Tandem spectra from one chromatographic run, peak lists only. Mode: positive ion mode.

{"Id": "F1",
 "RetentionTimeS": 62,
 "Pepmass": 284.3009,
 "MZ": [131.105, 152.990, 161.945, 161.988, 162.971, 178.950, 180.982, 198.898, 205.959, 223.946, 226.997, 243.974, 245.940, 246.892, 261.876, 261.927, 267.207, 281.916],
 "ab": [49, 42, 100, 41, 77, 39, 39, 43, 42, 38, 44, 44, 47, 46, 38, 50, 38, 50]}

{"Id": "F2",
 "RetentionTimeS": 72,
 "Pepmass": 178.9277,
 "MZ": [88.931, 98.000, 101.004, 101.944, 102.006, 105.072, 110.006, 116.007, 117.001, 127.040, 134.957, 138.000, 139.966, 140.011, 147.004, 160.818, 167.985, 176.933],
 "ab": [9, 11, 100, 12, 8, 11, 9, 16, 18, 9, 8, 9, 7, 7, 8, 9, 10, 10]}

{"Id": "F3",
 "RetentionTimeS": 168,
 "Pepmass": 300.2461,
 "MZ": [103.074, 123.122, 140.142, 141.142, 162.973, 164.988, 171.125, 179.107, 180.980, 220.106, 220.939, 238.144, 240.989, 252.117, 257.246, 265.132, 283.173, 298.324],
 "ab": [51, 55, 53, 59, 93, 84, 59, 64, 86, 67, 100, 52, 75, 60, 55, 60, 77, 74]}

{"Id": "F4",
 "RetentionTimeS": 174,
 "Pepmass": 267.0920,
 "MZ": [112.969, 114.951, 132.091, 136.082, 141.018, 168.824, 173.133, 189.015, 210.190, 211.138, 217.045, 223.122, 243.052, 245.046, 247.082, 247.135, 249.112, 249.148],
 "ab": [67, 67, 54, 58, 58, 64, 88, 64, 68, 67, 57, 58, 61, 58, 100, 92, 58, 93]}

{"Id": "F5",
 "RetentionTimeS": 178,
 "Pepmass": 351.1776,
 "MZ": [135.042, 143.086, 150.949, 163.074, 205.080, 207.106, 215.109, 228.150, 257.077, 261.151, 291.153, 295.259, 315.193, 324.069, 326.090, 326.151, 349.198, 349.237],
 "ab": [12, 14, 14, 12, 12, 12, 14, 12, 13, 13, 12, 12, 12, 12, 14, 13, 100, 33]}

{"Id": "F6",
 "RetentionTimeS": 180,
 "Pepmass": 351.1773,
 "MZ": [109.100, 133.058, 139.028, 161.090, 172.085, 180.113, 181.086, 204.110, 219.162, 235.171, 253.137, 271.774, 273.121, 279.046, 299.150, 319.201, 333.199, 349.197],
 "ab": [11, 9, 9, 9, 9, 9, 11, 9, 11, 10, 9, 10, 9, 9, 9, 10, 12, 100]}

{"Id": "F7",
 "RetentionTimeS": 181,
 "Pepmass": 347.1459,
 "MZ": [123.076, 164.069, 171.109, 173.122, 187.121, 206.096, 213.149, 227.141, 249.186, 254.225, 294.186, 303.194, 308.970, 330.091, 344.232, 345.136, 345.161, 345.203],
 "ab": [43, 47, 59, 43, 46, 47, 47, 68, 52, 45, 50, 49, 46, 50, 72, 62, 91, 100]}

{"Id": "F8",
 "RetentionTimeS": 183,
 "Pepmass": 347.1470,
 "MZ": [111.123, 112.086, 114.093, 132.089, 155.105, 167.111, 168.091, 169.103, 194.124, 241.117, 252.727, 254.908, 259.129, 261.116, 280.701, 334.186, 345.169, 345.230],
 "ab": [78, 100, 74, 78, 78, 85, 77, 77, 86, 82, 82, 95, 78, 74, 88, 78, 72, 80]}

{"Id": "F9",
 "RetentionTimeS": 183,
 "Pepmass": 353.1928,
 "MZ": [91.059, 130.161, 135.081, 142.081, 153.136, 216.961, 232.035, 263.104, 279.918, 287.099, 299.205, 310.290, 317.206, 330.029, 332.213, 333.169, 333.208, 351.177],
 "ab": [29, 32, 27, 32, 29, 27, 37, 28, 28, 28, 32, 30, 27, 28, 27, 31, 29, 100]}

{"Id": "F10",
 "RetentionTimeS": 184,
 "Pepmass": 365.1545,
 "MZ": [121.027, 129.076, 159.117, 205.083, 206.125, 207.102, 207.138, 221.115, 231.100, 277.142, 281.134, 319.150, 320.154, 321.171, 331.194, 347.182, 349.196, 363.177],
 "ab": [36, 28, 30, 67, 36, 66, 28, 33, 30, 37, 46, 44, 35, 100, 32, 44, 35, 59]}

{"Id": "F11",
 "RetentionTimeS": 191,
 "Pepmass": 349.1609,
 "MZ": [131.059, 147.079, 149.099, 171.117, 181.123, 203.141, 207.102, 215.138, 231.105, 261.177, 282.217, 289.182, 291.206, 297.182, 303.149, 308.914, 329.185, 347.183],
 "ab": [26, 24, 25, 23, 29, 25, 41, 44, 27, 25, 25, 26, 24, 36, 30, 23, 24, 100]}

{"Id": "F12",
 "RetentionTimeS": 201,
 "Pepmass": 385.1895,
 "MZ": [105.069, 158.970, 159.041, 159.082, 167.088, 173.097, 179.083, 183.114, 191.084, 192.090, 237.128, 238.134, 279.193, 315.174, 316.176, 342.175, 343.162, 371.229],
 "ab": [12, 7, 7, 17, 7, 7, 10, 9, 13, 8, 33, 9, 7, 100, 31, 8, 8, 8]}

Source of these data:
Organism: Cyanobacteria
Acquired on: maXis
Preparation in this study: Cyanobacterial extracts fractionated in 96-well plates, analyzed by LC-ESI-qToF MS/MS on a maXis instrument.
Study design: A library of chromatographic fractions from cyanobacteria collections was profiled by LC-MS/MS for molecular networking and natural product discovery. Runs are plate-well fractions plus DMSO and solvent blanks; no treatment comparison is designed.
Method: LC-ESI-qToF MS/MS, maXis
Data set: Cyanobacteria
